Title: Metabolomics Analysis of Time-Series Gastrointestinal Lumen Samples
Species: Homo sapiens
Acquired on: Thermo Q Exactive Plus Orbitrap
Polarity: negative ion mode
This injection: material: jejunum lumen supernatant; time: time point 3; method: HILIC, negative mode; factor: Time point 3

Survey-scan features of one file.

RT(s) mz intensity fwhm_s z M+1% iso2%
193 116.9192 1.7e5 1 - - -
193 140.9844 1.0e5 5 - - -
193 89.0228 3.8e5 2 - - -
193 116.9268 4.7e5 2 - - -
193 101.9321 3.3e5 2 - - -
194 144.0650 2.2e5 6 1 8 -
194 190.0528 4.6e5 6 - - -
194 103.0385 3.4e5 2 - - -
194 116.9192 1.6e5 2 - - -
195 98.9375 1.4e5 3 - - -
195 160.9339 2.5e5 1 - - -
195 96.9585 1.0e5 4 - - -
195 116.9268 4.6e5 1 - - -
195 85.0027 8.6e4 10 - - -
196 471.2403 2.1e5 6 1 27 4
196 230.9957 2.0e5 6 - - -
196 116.9192 1.7e5 2 - - -
197 116.9269 4.8e5 2 - - -
197 92.9263 1.0e5 16 - - -
197 103.0384 3.6e5 2 - - -
197 264.0867 3.3e5 9 - - -
198 89.0228 3.8e5 6 - - -
198 103.0384 3.5e5 1 - - -
198 112.9839 4.3e5 6 - - -
199 116.9268 4.7e5 2 - - -
199 116.9192 1.7e5 1 1 10 -
200 116.9268 4.7e5 1 - - -
200 160.9339 2.3e5 7 - - -
200 194.0444 1.2e5 8 - - -
200 103.0384 3.5e5 9 - - -
201 101.9321 3.4e5 8 - - -
201 98.9375 1.3e5 4 - - -
201 116.9268 4.8e5 2 - - -
201 240.1379 2.2e5 6 - - -
202 112.9839 4.3e5 3 - - -
202 165.0402 4.7e5 8 1 7 -
202 89.0228 3.6e5 3 - - -
203 153.0402 9.8e4 6 - - -
203 140.9844 1.1e5 17 - - -
203 116.9192 1.8e5 3 - - -
204 61.9868 4.9e5 10 - - -
204 116.9268 4.6e5 2 - - -
204 84.0075 1.9e5 7 1 3 -
204 96.9585 1.3e5 2 - - -
204 101.9321 3.2e5 4 - - -
205 116.9192 1.5e5 2 - - -
205 152.0337 9.6e4 6 - - -
205 92.9732 1.8e5 3 - - -
205 85.0027 8.8e4 6 - - -
206 92.9732 1.8e5 1 - - -
206 116.9192 1.8e5 1 - - -
206 65.0129 3.2e5 47 1 4 -
207 112.9839 3.9e5 1 - - -
207 92.9263 1.0e5 18 - - -
207 113.9246 8.4e4 12 - - -
207 89.0228 3.9e5 10 - - -
207 160.9339 2.2e5 1 - - -
207 116.9192 1.9e5 3 - - -
208 101.9321 3.2e5 1 - - -
208 98.9375 1.4e5 3 - - -
208 129.0176 1.1e5 7 1 4 8
209 112.9839 4.1e5 6 - - -
209 84.0075 2.1e5 8 - - -
209 84.0076 1.8e5 1 - - -
209 85.0027 8.7e4 1 - - -
210 103.0384 3.0e5 11 - - -
210 134.8930 1.6e5 9 - - -
210 317.1130 1.4e5 9 1 17 -
210 96.9585 1.1e5 5 - - -
210 462.3209 1.0e5 7 1 28 -
210 568.2931 8.2e4 5 1 26 -
210 116.9268 4.9e5 7 - - -
210 160.9339 2.2e5 5 - - -
210 85.0027 9.2e4 3 - - -
211 98.9375 1.4e5 1 - - -
212 98.9375 1.5e5 3 - - -
212 116.9269 5.0e5 2 - - -
212 116.9192 1.9e5 5 - - -
213 116.0336 2.1e5 2 - - -
213 61.9868 4.5e5 2 - - -
213 85.0027 8.3e4 2 - - -
214 101.9321 3.3e5 5 - - -
214 112.9839 4.0e5 9 - - -
214 96.9584 1.0e5 4 - - -
214 116.0336 2.3e5 2 1 5 -
214 140.9844 1.0e5 9 - - -
215 515.3027 3.3e5 12 1 30 3
215 134.8930 1.4e5 6 - - -
215 254.0790 9.4e4 5 1 15 -
215 116.9192 1.8e5 2 - - -
215 116.9269 4.4e5 2 - - -
215 160.9339 1.9e5 26 - - -
215 98.9375 1.3e5 3 - - -
217 84.0075 1.3e5 1 - - -
217 116.9269 3.9e5 1 - - -
217 87.0071 7.7e4 9 - - -
218 101.9321 3.0e5 1 - - -
218 96.9584 8.7e4 2 - - -
219 116.9268 3.6e5 2 - - -
219 116.9192 1.6e5 4 - - -
220 101.9321 3.0e5 2 - - -
221 85.0027 8.3e4 5 - - -
221 116.9268 3.6e5 1 - - -
221 87.0071 7.5e4 1 - - -
221 116.9268 3.7e5 2 - - -
222 89.0228 4.1e5 2 - - -
222 101.9321 2.7e5 1 - - -
223 101.9321 3.2e5 1 - - -
223 153.8669 1.3e5 53 - - -
224 116.9192 1.6e5 1 - - -
224 465.3203 1.6e5 9 - - -
224 514.2764 1.1e5 19 - - -
224 101.9321 3.2e5 1 - - -
224 65.0129 2.3e5 1 - - -
224 98.9375 1.3e5 2 - - -
224 116.9268 3.8e5 5 - - -
224 85.0027 7.7e4 2 - - -
225 133.0489 1.3e5 2 1 7 5
225 84.0074 1.9e5 2 - - -
225 87.0071 8.1e4 13 - - -
225 116.9192 1.7e5 1 1 12 -
225 140.9844 1.0e5 6 - - -
225 89.0228 4.6e5 3 - - -
225 112.9839 3.8e5 4 - - -
225 133.0489 1.5e5 1 - - -
226 101.9321 2.9e5 4 - - -
226 98.9375 1.3e5 1 - - -
226 85.0027 7.9e4 4 - - -
226 137.0340 9.4e4 6 - - -
227 89.0228 3.6e5 2 - - -
227 98.9375 1.2e5 1 - - -
228 132.8662 3.3e5 2 - - -
228 116.9192 1.7e5 3 - - -
228 134.8930 1.1e5 5 - - -
228 65.0129 1.8e5 1 - - -
228 84.0075 1.3e5 1 1 4 -
229 89.0228 3.9e5 2 - - -
229 98.9375 1.2e5 2 - - -
229 101.9321 3.0e5 1 - - -
229 84.0075 1.7e5 3 - - -
229 85.0027 8.6e4 6 - - -
230 482.2660 3.4e5 19 1 26 32
230 509.2849 1.4e5 19 - - -
230 116.0237 1.2e5 2 1 9 -
230 96.9584 1.1e5 6 - - -
230 893.5875 9.5e4 8 1 55 -
230 111.5721 8.8e4 16 - - -
230 546.2143 7.4e4 12 1 33 7
230 101.9321 3.1e5 2 - - -
230 98.9375 1.3e5 1 - - -
231 75.0071 8.2e4 10 - - -
231 116.9268 3.5e5 2 - - -
231 103.0384 1.8e5 5 - - -
231 98.9375 1.1e5 1 - - -
231 116.9268 3.4e5 1 - - -
232 116.9192 1.7e5 2 - - -
232 98.9375 1.1e5 1 - - -
232 116.9192 1.5e5 1 - - -
232 84.0075 1.2e5 2 - - -
233 98.9375 1.3e5 1 - - -
234 101.9322 3.2e5 3 - - -
234 116.9192 1.9e5 2 - - -
234 116.0237 1.1e5 3 - - -
234 84.0075 1.5e5 4 1 6 -
235 504.2481 7.4e4 24 1 28 32
235 98.9375 1.5e5 2 - - -
235 96.9584 9.2e4 9 - - -
235 89.0228 3.9e5 8 - - -
235 75.0071 8.2e4 4 - - -
236 103.0384 1.6e5 2 - - -
236 98.9375 1.4e5 1 - - -
237 113.9246 7.5e4 2 - - -
237 116.9268 4.4e5 5 - - -
238 132.8662 3.4e5 9 - - -
238 116.9192 1.9e5 3 - - -
238 103.0384 1.7e5 3 - - -
238 84.0075 1.3e5 1 - - -
238 140.9844 1.1e5 25 - - -
238 113.9246 8.6e4 3 - - -
239 61.9868 4.0e5 18 - - -
239 98.9375 1.5e5 5 - - -
239 85.0027 8.7e4 9 - - -
239 84.0075 2.0e5 5 - - -
240 103.0384 1.6e5 6 - - -
240 92.9263 8.3e4 6 - - -
241 117.0175 2.6e5 1 - - -
241 116.9192 2.1e5 3 - - -
241 96.9585 1.1e5 2 - - -
241 116.9269 4.8e5 5 - - -
242 101.9321 3.7e5 6 - - -
242 99.9241 1.0e5 34 - - -
242 73.0279 9.5e4 1 - - -
242 75.0072 8.9e4 5 - - -
243 465.3203 1.2e5 10 1 30 -
243 99.0071 1.2e5 1 - - -
243 132.8662 3.8e5 8 - - -
243 118.0210 2.0e5 2 - - -
244 116.9192 1.7e5 3 - - -
244 99.0071 2.4e5 1 - - -
245 101.9321 3.6e5 1 - - -
